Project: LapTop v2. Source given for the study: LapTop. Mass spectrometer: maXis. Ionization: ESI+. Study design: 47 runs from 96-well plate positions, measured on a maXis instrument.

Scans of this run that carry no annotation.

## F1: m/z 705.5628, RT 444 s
121.0681 (36) 128.0709 (35)
156.1106 (42) 169.0960 (34)
179.1050 (35) 250.8861 (36)
258.1541 (34) 286.8408 (34)
293.1291 (34) 394.2442 (36)
401.2421 (33) 403.2288 (34)
427.0721 (34) 521.2805 (45)
549.3669 (53) 552.7279 (35)
600.1464 (33) 687.4731 (34)
701.4059 (35) 701.4908 (46)
703.4664 (100) 703.4741 (82)

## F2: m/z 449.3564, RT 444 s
100.9399 (71) 129.0777 (100)
135.1156 (75) 152.0698 (64)
167.0770 (66) 168.0968 (71)
184.1189 (89) 201.1688 (84)
211.1098 (71) 243.1975 (97)
261.2240 (74) 273.7346 (80)
297.2837 (64) 321.8508 (85)
365.2328 (66) 379.2590 (71)
381.0969 (74) 407.3174 (64)
409.2863 (85) 430.3454 (92)
446.3395 (82) 447.2948 (84)

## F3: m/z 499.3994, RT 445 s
97.1032 (34) 109.0606 (36)
109.1167 (36) 117.0669 (36)
193.1191 (38) 208.1077 (35)
209.9729 (35) 235.1374 (41)
283.2150 (35) 293.1801 (39)
339.2821 (33) 387.2499 (47)
394.2363 (33) 441.3513 (100)
442.3547 (68) 455.3423 (34)
483.3973 (45) 495.8414 (64)
496.3459 (77) 496.8421 (62)
497.3444 (81) 497.6681 (35)

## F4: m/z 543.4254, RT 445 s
111.0424 (32) 149.1302 (28)
151.0709 (29) 153.0449 (30)
161.1294 (31) 167.0851 (28)
173.1331 (32) 207.1013 (27)
218.1246 (38) 233.0775 (35)
235.0947 (28) 283.2886 (28)
288.1963 (29) 289.0983 (29)
342.0065 (34) 361.2344 (28)
375.2306 (32) 436.3353 (33)
447.2400 (34) 485.3766 (71)
541.3331 (32) 541.3828 (100)

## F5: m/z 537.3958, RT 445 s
47.0713 (31) 58.0342 (31)
107.0843 (40) 109.0980 (34)
111.0447 (32) 115.1150 (33)
119.0851 (37) 123.1181 (50)
125.0942 (43) 133.1029 (42)
135.1156 (38) 149.1073 (36)
149.1316 (31) 169.1193 (44)
191.1106 (40) 203.0632 (36)
216.0794 (37) 467.3227 (36)
475.3133 (39) 482.2058 (32)
520.7404 (34) 535.3585 (100)

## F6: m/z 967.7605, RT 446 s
98.9281 (30) 143.1056 (31)
289.1726 (30) 319.1664 (34)
400.1531 (31) 440.3125 (34)
449.3309 (33) 467.3011 (45)
475.3387 (81) 485.2538 (38)
492.2396 (33) 531.3533 (36)
549.3862 (37) 607.4023 (30)
666.3994 (40) 956.4937 (33)
963.6165 (97) 963.7554 (33)
964.0919 (48) 964.6154 (100)
965.6387 (89) 965.9619 (34)

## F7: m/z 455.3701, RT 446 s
95.0856 (73) 112.1347 (69)
118.0609 (61) 123.1269 (74)
127.0344 (54) 133.1058 (59)
135.1110 (55) 144.0993 (74)
147.0794 (54) 157.0988 (66)
163.1652 (78) 171.1138 (54)
186.1590 (55) 199.1069 (80)
199.1480 (100) 212.0932 (55)
244.2592 (57) 317.2402 (64)
319.1238 (58) 366.8116 (65)
453.3543 (54) 453.4051 (57)

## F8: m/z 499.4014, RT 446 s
95.0863 (88) 97.0639 (58)
113.0611 (100) 121.0680 (62)
121.1052 (59) 163.0763 (67)
175.1537 (58) 181.0797 (65)
185.1126 (92) 215.1333 (65)
226.9583 (57) 227.1771 (59)
240.2387 (58) 259.1614 (59)
265.2634 (57) 270.3072 (61)
321.2445 (59) 381.2749 (70)
398.1230 (82) 441.3549 (65)
481.3828 (80) 496.8387 (65)

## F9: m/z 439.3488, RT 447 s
98.9895 (78) 113.0590 (55)
117.0713 (63) 121.1009 (75)
124.0843 (57) 133.0984 (71)
133.1213 (60) 159.1139 (100)
161.1042 (66) 182.1223 (60)
185.1295 (55) 191.1738 (58)
215.0984 (66) 224.2404 (74)
247.7525 (60) 255.1849 (60)
264.2314 (62) 316.7660 (57)
328.1459 (57) 349.1819 (92)
373.2649 (58) 412.4061 (58)

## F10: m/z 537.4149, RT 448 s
118.0264 (44) 136.0720 (50)
148.1255 (50) 155.8176 (46)
177.0882 (50) 207.1328 (44)
211.0890 (45) 214.0149 (40)
258.0580 (43) 280.0780 (40)
327.3071 (41) 378.7133 (64)
395.1964 (52) 396.4308 (44)
498.3916 (40) 499.3510 (39)
502.3995 (46) 520.3639 (39)
534.3782 (62) 535.3558 (49)
535.3917 (100) 535.8691 (42)

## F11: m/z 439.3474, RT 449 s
95.0837 (81) 121.0987 (71)
123.1181 (68) 147.0818 (69)
161.1370 (58) 163.1424 (76)
164.1167 (74) 165.1168 (66)
168.9073 (74) 175.1459 (77)
183.1085 (65) 185.1349 (84)
210.1373 (63) 265.2117 (76)
285.2500 (66) 310.3328 (90)
329.2238 (58) 383.2896 (65)
383.7920 (90) 391.9024 (68)
411.3407 (63) 437.3203 (100)

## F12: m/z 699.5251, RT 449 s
108.0889 (18) 109.1022 (15)
157.1035 (14) 223.2054 (16)
226.9540 (27) 248.2317 (15)
255.0611 (14) 266.1419 (15)
294.9398 (15) 298.9008 (16)
327.2819 (15) 349.2525 (14)
401.2296 (62) 402.2351 (16)
417.1810 (22) 427.2458 (25)
443.2748 (15) 445.2392 (18)
453.4265 (14) 576.3843 (15)
696.4481 (27) 697.4662 (100)

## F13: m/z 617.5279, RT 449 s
95.0887 (22) 110.1036 (18)
131.0849 (18) 135.0463 (18)
149.0976 (21) 157.9771 (18)
163.0789 (19) 185.1322 (28)
187.0854 (18) 239.1705 (19)
252.1129 (21) 255.1627 (20)
315.1596 (19) 317.1760 (65)
320.1946 (19) 321.1413 (20)
348.2387 (18) 427.3772 (18)
462.3452 (23) 522.3435 (18)
614.4197 (21) 615.4283 (100)

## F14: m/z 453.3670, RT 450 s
89.9693 (45) 91.0533 (80)
97.1012 (57) 105.0772 (48)
119.0875 (49) 129.0642 (45)
131.0804 (45) 133.1007 (44)
145.0990 (71) 146.1212 (50)
147.0939 (100) 155.0887 (48)
157.0976 (48) 164.1397 (45)
165.0402 (47) 187.9323 (45)
189.1578 (46) 202.1736 (45)
203.1852 (51) 204.1842 (56)
211.1503 (45) 427.3724 (50)

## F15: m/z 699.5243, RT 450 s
148.1304 (19) 161.0992 (17)
225.7498 (16) 226.9597 (19)
227.1225 (16) 249.0533 (17)
259.1776 (18) 317.1696 (18)
344.1245 (17) 401.2280 (100)
401.2781 (17) 403.2423 (39)
405.2380 (23) 431.2893 (16)
445.2602 (22) 525.3840 (16)
553.3735 (22) 635.7295 (18)
695.4694 (21) 696.4511 (22)
696.4913 (33) 697.4641 (96)

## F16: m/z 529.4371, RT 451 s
94.0646 (33) 105.0714 (31)
139.0786 (34) 142.9584 (30)
151.1126 (27) 177.1015 (26)
192.9709 (25) 201.1157 (25)
215.0951 (28) 233.1050 (38)
235.1285 (31) 241.1955 (26)
276.7635 (24) 286.2083 (32)
358.3154 (30) 362.8353 (34)
400.3764 (24) 438.2361 (25)
464.3146 (24) 464.9361 (29)
487.3289 (25) 527.3752 (100)

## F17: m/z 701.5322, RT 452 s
147.1350 (11) 157.0887 (12)
158.9660 (19) 219.0656 (11)
226.9603 (15) 232.0619 (11)
249.1444 (14) 303.1741 (15)
313.2263 (11) 329.2241 (12)
401.2284 (45) 402.2324 (17)
403.2410 (12) 419.2391 (11)
435.2440 (16) 547.3185 (13)
574.4243 (11) 616.6617 (13)
698.5239 (24) 698.9966 (16)
699.4772 (100) 699.9767 (81)

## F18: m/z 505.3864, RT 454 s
97.0659 (43) 109.0627 (49)
149.1268 (38) 161.0890 (42)
172.0881 (42) 207.1414 (40)
228.9519 (42) 231.2112 (47)
234.1139 (55) 243.1913 (39)
249.1142 (100) 251.1161 (41)
279.2399 (39) 349.2710 (46)
377.2788 (40) 395.2833 (38)
415.3147 (59) 437.3120 (52)
475.3397 (44) 486.8149 (42)
503.3178 (56) 503.3472 (62)

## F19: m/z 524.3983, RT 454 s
96.9168 (40) 142.9351 (51)
165.1003 (56) 165.1347 (41)
201.0196 (41) 207.1373 (39)
229.1084 (37) 269.1218 (36)
299.1533 (42) 317.0597 (40)
321.2446 (53) 329.2382 (40)
333.3100 (38) 345.1839 (35)
406.2946 (38) 424.5075 (40)
437.7571 (35) 472.4523 (49)
483.3470 (64) 518.1252 (44)
521.3799 (68) 522.3786 (100)

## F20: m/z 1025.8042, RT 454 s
143.0866 (58) 183.1434 (60)
226.9512 (65) 397.3346 (56)
460.4529 (64) 465.1887 (60)
466.2529 (56) 531.3709 (61)
533.3781 (60) 535.3978 (62)
549.3507 (62) 561.3774 (64)
561.3851 (61) 562.3776 (58)
589.4261 (61) 590.4112 (100)
629.3825 (72) 730.4667 (91)
1005.6843 (67) 1021.6530 (92)
1023.6415 (65) 1023.7565 (63)

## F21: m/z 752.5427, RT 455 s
99.0904 (23) 223.1338 (34)
226.9553 (29) 322.1684 (26)
353.3054 (74) 383.2505 (25)
419.2264 (26) 421.2384 (26)
421.3296 (28) 464.3698 (25)
549.2643 (36) 582.3721 (31)
683.4476 (26) 725.8572 (23)
748.4449 (30) 748.5186 (84)
748.6000 (25) 749.4064 (66)
749.4841 (100) 749.5427 (37)
750.4166 (53) 750.4882 (74)

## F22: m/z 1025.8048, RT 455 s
193.0701 (51) 250.1622 (48)
344.1686 (46) 447.2845 (45)
489.3762 (48) 505.3442 (100)
515.3104 (70) 533.3864 (94)
538.3898 (45) 543.3151 (54)
548.3730 (84) 549.3693 (52)
561.3773 (91) 562.3724 (84)
587.3948 (58) 589.3986 (57)
597.4263 (50) 617.3334 (48)
727.4238 (45) 844.3544 (51)
946.5383 (45) 1021.6805 (78)

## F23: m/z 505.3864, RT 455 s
143.0819 (46) 149.0952 (43)
159.1163 (43) 195.1091 (43)
199.1491 (42) 205.0858 (46)
223.1262 (55) 249.1107 (62)
250.1905 (44) 262.1215 (46)
263.2108 (42) 265.1436 (47)
313.2752 (63) 320.1869 (44)
375.2498 (43) 395.3070 (46)
400.0020 (52) 458.3365 (75)
461.3062 (43) 491.3577 (45)
503.3234 (70) 503.3700 (100)

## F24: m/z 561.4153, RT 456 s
163.1170 (40) 163.1449 (38)
164.1370 (35) 177.1596 (38)
209.1007 (35) 229.0934 (38)
233.1125 (53) 235.1221 (59)
249.1072 (75) 251.8761 (35)
305.1339 (53) 349.2725 (41)
415.2984 (41) 427.3269 (36)
427.6517 (37) 455.2617 (48)
494.3686 (38) 524.3562 (74)
524.8589 (42) 525.3670 (62)
558.3884 (44) 559.3901 (100)

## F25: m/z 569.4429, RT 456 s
127.0713 (30) 133.1006 (37)
149.1243 (32) 180.0910 (34)
182.1088 (32) 203.0264 (36)
209.1295 (29) 226.9554 (30)
227.9510 (29) 229.1385 (32)
247.0987 (32) 279.1070 (29)
315.1200 (29) 405.2611 (42)
413.2504 (33) 425.3355 (61)
442.3577 (29) 449.2946 (30)
535.3535 (30) 552.5408 (41)
567.3698 (100) 567.4032 (92)

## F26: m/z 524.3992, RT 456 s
142.9396 (100) 167.0723 (23)
167.1057 (22) 179.1024 (20)
184.8834 (22) 185.1431 (19)
232.1526 (19) 296.2322 (20)
320.0163 (20) 335.2626 (24)
359.2192 (20) 383.3268 (25)
387.2647 (20) 415.2825 (21)
483.3476 (42) 485.3579 (21)
486.3415 (29) 515.7745 (24)
517.5928 (20) 521.3745 (57)
521.4090 (45) 522.3700 (36)

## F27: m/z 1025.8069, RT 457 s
139.1137 (53) 217.0101 (57)
264.1668 (60) 291.1578 (86)
343.2619 (53) 481.3854 (53)
505.3550 (54) 507.3724 (74)
519.1852 (52) 525.2564 (90)
533.3690 (68) 543.3386 (57)
547.3793 (71) 561.3690 (54)
587.3567 (71) 654.4367 (56)
661.3298 (61) 1021.6427 (53)
1021.6919 (100) 1023.7172 (96)
1023.7362 (77) 1024.1881 (69)

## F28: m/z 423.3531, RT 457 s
83.0712 (95) 107.0844 (68)
129.0710 (65) 130.0737 (65)
136.1765 (85) 141.0531 (85)
145.0966 (75) 157.1285 (83)
166.9875 (100) 174.9959 (75)
185.1322 (67) 186.9821 (68)
201.1575 (77) 211.0983 (68)
223.9369 (75) 235.2168 (83)
297.1673 (70) 309.2549 (70)
365.1836 (83) 385.2817 (80)
398.0043 (80) 421.3033 (75)

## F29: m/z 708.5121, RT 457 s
235.0971 (4) 251.1004 (4)
267.1571 (5) 277.2101 (3)
291.2291 (3) 368.2872 (3)
377.2327 (4) 379.2515 (3)
436.3133 (4) 449.2138 (5)
453.2485 (3) 483.4032 (3)
506.3565 (3) 511.0793 (4)
585.3979 (3) 649.4673 (4)
704.4909 (17) 704.6190 (3)
705.3818 (100) 705.4618 (22)
706.3851 (67) 706.9206 (3)

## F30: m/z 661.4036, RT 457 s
77.1017 (15) 122.0745 (15)
142.9385 (37) 265.1019 (22)
313.2765 (16) 332.1566 (15)
333.1616 (16) 347.1820 (17)
347.2173 (19) 353.2815 (15)
361.2381 (18) 362.2293 (15)
365.1950 (15) 409.2552 (19)
541.4017 (57) 542.4193 (27)
549.3718 (16) 557.3986 (16)
581.4036 (17) 657.4200 (16)
657.4545 (22) 659.4664 (100)

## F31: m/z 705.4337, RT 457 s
142.0586 (4) 142.9367 (4)
158.9577 (5) 226.9489 (4)
239.0814 (7) 265.1004 (5)
266.1118 (4) 305.1333 (5)
331.1711 (5) 361.2388 (4)
401.2310 (9) 403.2752 (6)
405.3010 (4) 406.2828 (6)
419.2258 (5) 449.2154 (6)
585.4338 (22) 586.4335 (11)
624.4138 (4) 686.4456 (4)
702.4738 (6) 703.4949 (100)

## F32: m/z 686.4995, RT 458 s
133.0869 (26) 273.1362 (29)
313.2719 (35) 321.2488 (28)
335.2334 (27) 359.2234 (27)
385.2371 (27) 386.2396 (26)
389.2303 (26) 403.2434 (26)
433.2137 (45) 435.2289 (26)
451.3372 (35) 501.3928 (27)
590.4093 (27) 603.4394 (44)
603.4489 (29) 604.4540 (33)
681.6659 (26) 683.4823 (100)
684.4449 (63) 684.4906 (50)

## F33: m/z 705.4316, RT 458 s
142.9397 (10) 195.0605 (10)
206.0953 (14) 220.1470 (9)
221.0774 (9) 361.2649 (12)
377.2271 (10) 401.2311 (10)
419.2318 (10) 419.2823 (9)
447.2646 (10) 447.3538 (9)
462.3325 (11) 546.3975 (10)
549.9453 (9) 585.4290 (31)
586.4352 (19) 605.4081 (9)
701.4655 (9) 702.5029 (10)
703.1461 (10) 703.4925 (100)

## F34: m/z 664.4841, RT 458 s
151.0700 (11) 190.1387 (10)
198.0898 (10) 206.1267 (10)
229.1085 (11) 387.2553 (11)
401.3317 (11) 409.2583 (31)
411.1875 (11) 505.3412 (15)
507.3662 (13) 629.4348 (14)
649.4357 (12) 660.4691 (26)
661.3550 (100) 661.4684 (62)
661.9204 (13) 661.9782 (14)
662.3632 (73) 662.4692 (43)
662.5231 (11) 662.6053 (16)

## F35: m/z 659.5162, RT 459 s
50.9804 (53) 159.1150 (76)
197.0863 (45) 215.1626 (42)
237.1707 (40) 239.0937 (42)
261.1191 (45) 275.2865 (45)
303.1550 (44) 313.2895 (46)
333.1767 (49) 347.2054 (50)
351.2101 (42) 366.2826 (44)
375.2136 (49) 387.2517 (55)
402.2445 (45) 403.2017 (50)
412.3562 (41) 541.4027 (53)
657.3854 (50) 657.4396 (100)

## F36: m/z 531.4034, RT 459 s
100.0986 (22) 109.1022 (19)
126.0926 (20) 159.0738 (21)
203.0095 (17) 213.1460 (19)
245.8969 (21) 251.1257 (18)
252.1603 (17) 275.1249 (18)
277.1385 (26) 286.2182 (20)
368.0278 (18) 383.3443 (18)
384.1349 (21) 434.8497 (18)
437.1625 (21) 475.3182 (18)
526.0360 (18) 529.2106 (19)
529.3511 (62) 529.4003 (100)

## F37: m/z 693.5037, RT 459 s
97.0993 (27) 107.0803 (19)
125.0965 (42) 171.1017 (31)
211.0942 (90) 212.0894 (23)
227.1252 (30) 267.1259 (21)
327.2030 (20) 401.2285 (22)
433.2258 (22) 435.2024 (19)
437.2124 (59) 438.2125 (21)
483.3796 (21) 505.3470 (95)
506.3565 (31) 664.4293 (25)
689.4470 (23) 689.4982 (28)
690.4685 (56) 691.4814 (100)

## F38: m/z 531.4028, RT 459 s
133.1030 (29) 136.0744 (25)
203.1768 (24) 234.1202 (30)
249.1427 (25) 251.1183 (25)
252.9884 (29) 270.2257 (25)
278.1431 (28) 285.2037 (30)
305.2465 (25) 329.2341 (30)
336.2683 (26) 343.2693 (28)
347.2224 (25) 385.3013 (26)
431.3942 (26) 473.3836 (26)
474.3564 (26) 528.4005 (49)
529.3499 (32) 529.4076 (100)

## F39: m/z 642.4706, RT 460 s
121.0638 (28) 169.1996 (27)
235.2199 (27) 273.2251 (32)
317.1729 (94) 319.1812 (62)
331.1837 (30) 344.2353 (33)
349.2786 (28) 353.3176 (28)
386.2061 (27) 474.3131 (29)
527.3825 (33) 621.4687 (32)
636.8298 (34) 638.9678 (34)
639.4215 (100) 639.4563 (79)
639.5541 (30) 639.9886 (33)
640.4211 (62) 640.4649 (99)

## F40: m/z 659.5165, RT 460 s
149.0929 (42) 151.1419 (43)
171.1254 (43) 185.1350 (42)
191.0640 (40) 235.1467 (41)
261.1439 (43) 267.1649 (48)
269.1840 (42) 319.1845 (40)
349.2081 (41) 359.2127 (96)
385.2349 (41) 403.2073 (67)
488.3291 (51) 500.3604 (51)
577.3542 (41) 616.4838 (43)
653.3639 (60) 656.4660 (83)
657.4277 (79) 657.4780 (100)

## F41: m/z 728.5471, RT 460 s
125.0965 (35) 195.1065 (35)
223.2052 (38) 227.1347 (33)
267.1292 (43) 308.1613 (33)
310.1788 (33) 313.2733 (44)
339.1553 (35) 403.2823 (46)
428.2156 (42) 476.3508 (34)
573.3475 (41) 626.3862 (35)
664.4371 (54) 670.4208 (40)
692.2673 (33) 724.5182 (33)
725.4969 (100) 725.5721 (45)
726.4503 (44) 726.4984 (61)

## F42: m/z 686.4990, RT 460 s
111.0488 (29) 125.1009 (27)
129.0710 (29) 227.1330 (35)
271.1647 (28) 323.1866 (34)
347.2053 (32) 365.1323 (32)
385.2364 (56) 386.2302 (28)
394.2682 (36) 415.2763 (35)
431.2001 (29) 623.4384 (32)
627.4254 (27) 632.2448 (27)
670.4394 (28) 682.4796 (34)
682.9771 (28) 683.4250 (29)
683.4854 (100) 684.4844 (79)

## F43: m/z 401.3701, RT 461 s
95.0863 (44) 105.0698 (46)
107.0837 (63) 109.1017 (36)
117.0706 (31) 119.0863 (43)
121.0642 (34) 121.1019 (29)
133.1012 (29) 135.0807 (60)
142.0783 (49) 145.1024 (50)
149.1328 (30) 157.1025 (39)
159.1183 (35) 161.0954 (29)
169.1020 (32) 175.1127 (100)
253.1960 (32) 365.3172 (33)
383.3331 (47) 384.3355 (45)

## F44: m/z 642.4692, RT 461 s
293.1872 (15) 300.2882 (15)
315.1549 (19) 317.1730 (100)
318.1776 (29) 319.1988 (14)
325.1595 (14) 333.2343 (14)
345.2146 (20) 347.0266 (14)
347.2229 (18) 348.2612 (14)
478.3233 (15) 485.4619 (15)
496.3652 (18) 634.9870 (16)
638.9177 (15) 639.3459 (16)
639.4419 (18) 640.4250 (31)
640.4602 (28) 640.9449 (19)

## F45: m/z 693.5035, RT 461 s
154.8189 (13) 173.0993 (17)
246.1652 (15) 287.3161 (14)
319.2236 (23) 335.1911 (19)
401.2332 (26) 435.2338 (24)
437.2171 (41) 447.3287 (14)
505.3483 (36) 533.3795 (16)
545.3942 (13) 547.3590 (16)
617.4570 (18) 642.9451 (14)
664.4267 (21) 673.4619 (28)
689.4833 (24) 690.4721 (69)
691.4778 (100) 691.9649 (25)

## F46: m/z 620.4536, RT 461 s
177.8831 (16) 254.1411 (15)
275.1250 (15) 338.9649 (14)
340.2219 (13) 347.2195 (29)
348.2946 (17) 362.2030 (16)
363.2118 (16) 363.2559 (17)
415.2747 (46) 467.3791 (14)
479.6507 (15) 551.3267 (14)
582.8671 (13) 593.2299 (13)
603.4656 (15) 616.4297 (19)
616.8775 (18) 617.3118 (16)
617.4349 (100) 618.4415 (90)

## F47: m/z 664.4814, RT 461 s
95.0896 (17) 163.1451 (21)
211.0936 (26) 223.1342 (17)
233.1172 (28) 279.1605 (24)
305.1666 (20) 307.1892 (26)
317.1733 (22) 351.1283 (17)
351.1693 (21) 351.2020 (22)
379.2042 (22) 505.3549 (18)
549.3779 (26) 645.4468 (23)
660.4689 (23) 660.9903 (18)
661.4565 (100) 662.3688 (36)
662.4783 (51) 662.6034 (18)

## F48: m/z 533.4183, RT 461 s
190.8799 (10) 209.0779 (10)
209.2131 (11) 248.1128 (14)
249.1120 (20) 253.1530 (11)
277.1432 (9) 278.0983 (10)
279.1106 (10) 302.1484 (10)
331.2586 (10) 337.1880 (9)
367.3481 (10) 393.3014 (12)
394.3235 (10) 398.2782 (13)
400.3525 (10) 417.2958 (18)
418.2865 (9) 447.3539 (13)
517.3851 (15) 531.3600 (100)

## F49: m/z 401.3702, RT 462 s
95.0854 (53) 105.0706 (59)
109.1010 (52) 117.0730 (59)
129.0691 (50) 130.0793 (44)
131.0860 (48) 133.1068 (45)
135.0803 (43) 157.0996 (42)
158.1049 (42) 159.0851 (74)
159.1165 (85) 161.0978 (53)
171.1171 (52) 176.1156 (54)
177.1313 (56) 185.1320 (49)
201.1267 (52) 207.2137 (55)
365.3186 (83) 383.3274 (100)

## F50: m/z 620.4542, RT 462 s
123.0441 (15) 157.1534 (12)
197.2454 (13) 223.0963 (19)
235.1747 (12) 239.0751 (13)
249.1489 (14) 280.1545 (11)
333.6550 (11) 361.2000 (17)
362.1989 (13) 363.2723 (13)
415.2783 (13) 584.8702 (12)
600.7218 (13) 603.4051 (13)
616.1329 (12) 617.3411 (19)
617.4323 (100) 618.4456 (89)
618.5366 (12) 618.7845 (11)

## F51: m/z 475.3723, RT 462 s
118.8639 (16) 135.0001 (14)
153.0523 (24) 173.1384 (15)
219.1007 (100) 221.1128 (17)
222.1182 (17) 235.1470 (20)
249.1466 (18) 250.1622 (21)
251.1977 (15) 282.2787 (15)
302.1136 (17) 343.9289 (16)
365.1915 (36) 382.3713 (18)
416.2595 (16) 417.3394 (29)
437.3495 (15) 454.4135 (17)
473.3466 (31) 473.4081 (16)

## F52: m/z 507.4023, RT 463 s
95.0837 (32) 109.0980 (38)
111.0876 (37) 135.1226 (31)
144.0994 (40) 147.1059 (36)
161.1395 (42) 181.1146 (33)
194.8898 (31) 195.0999 (58)
209.2446 (40) 229.1451 (42)
231.1205 (43) 257.2379 (72)
262.1505 (34) 263.1882 (47)
287.1035 (34) 313.2762 (85)
314.3039 (32) 379.3210 (32)
470.6818 (34) 505.3521 (100)

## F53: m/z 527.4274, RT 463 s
71.9151 (50) 81.0483 (67)
110.1036 (49) 111.0823 (48)
133.1007 (50) 147.0842 (100)
161.1339 (60) 176.0840 (49)
204.1528 (48) 213.1081 (59)
215.0284 (54) 233.0806 (51)
243.1386 (53) 259.2544 (54)
277.1636 (49) 283.2550 (51)
397.3141 (51) 522.4252 (59)
524.3564 (100) 524.3877 (60)
524.8458 (70) 525.3630 (83)

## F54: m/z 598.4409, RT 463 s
82.9118 (31) 135.1133 (34)
233.1869 (32) 233.9527 (40)
243.1262 (32) 247.1331 (32)
260.1356 (38) 297.2494 (38)
317.1655 (62) 321.2493 (32)
329.2410 (41) 396.1734 (32)
449.3358 (41) 491.5738 (32)
531.3397 (33) 533.3812 (32)
595.4075 (100) 596.3376 (32)
596.4226 (73) 596.5400 (34)
596.5753 (34) 596.6246 (46)

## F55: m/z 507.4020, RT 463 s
84.0218 (22) 119.0920 (22)
124.0577 (22) 137.9411 (26)
165.0913 (21) 195.0988 (78)
241.1644 (22) 249.1065 (21)
251.1347 (25) 252.2487 (21)
267.1524 (26) 275.2435 (25)
313.2637 (32) 331.2149 (26)
341.3081 (23) 362.4487 (24)
409.6766 (21) 452.7153 (22)
467.2497 (26) 469.4229 (26)
504.5322 (21) 505.3475 (100)

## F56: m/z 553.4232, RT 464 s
97.1326 (3) 105.0670 (3)
151.0440 (3) 211.0960 (7)
240.7446 (3) 260.1998 (3)
263.2044 (3) 267.1216 (4)
273.1460 (3) 276.7036 (3)
295.1617 (3) 341.2996 (3)
415.2884 (4) 449.3269 (6)
516.2576 (3) 519.3872 (4)
547.9463 (3) 550.3786 (12)
550.4793 (3) 550.6961 (3)
551.3898 (100) 551.4638 (4)

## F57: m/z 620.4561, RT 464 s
139.0855 (11) 184.0785 (11)
193.0536 (13) 245.1738 (13)
251.1242 (13) 277.0412 (13)
287.1642 (12) 291.1964 (19)
312.2660 (12) 337.1658 (17)
347.2216 (13) 347.9344 (11)
353.1838 (12) 361.1985 (25)
362.2216 (11) 415.2727 (20)
462.3922 (11) 557.3895 (11)
617.4310 (46) 617.9022 (33)
618.4387 (100) 618.9099 (20)

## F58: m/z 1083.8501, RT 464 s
165.1015 (51) 197.0779 (43)
215.0634 (42) 285.0922 (42)
333.1602 (64) 389.2299 (43)
417.2500 (55) 473.3518 (51)
521.4203 (46) 560.3870 (47)
573.4233 (58) 576.4224 (44)
577.4059 (44) 589.3978 (47)
589.4498 (55) 591.4150 (66)
605.4180 (61) 631.4135 (42)
679.4547 (59) 1079.6711 (43)
1080.8278 (47) 1081.7407 (100)

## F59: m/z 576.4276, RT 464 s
144.0803 (18) 147.1156 (15)
211.0996 (23) 255.1182 (15)
275.0885 (16) 291.2120 (16)
317.1702 (67) 318.1737 (19)
319.2258 (18) 321.1591 (18)
333.1656 (18) 333.2323 (16)
383.3285 (18) 452.2923 (18)
473.3172 (16) 485.3524 (16)
486.3631 (20) 507.3680 (31)
529.0457 (15) 537.3619 (20)
573.4067 (100) 574.4114 (50)

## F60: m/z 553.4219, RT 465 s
212.0984 (3) 267.1181 (3)
317.1731 (3) 415.2841 (2)
505.1537 (2) 550.3020 (2)
550.3815 (4) 550.6298 (2)
550.8325 (3) 551.0391 (2)
551.3911 (100)
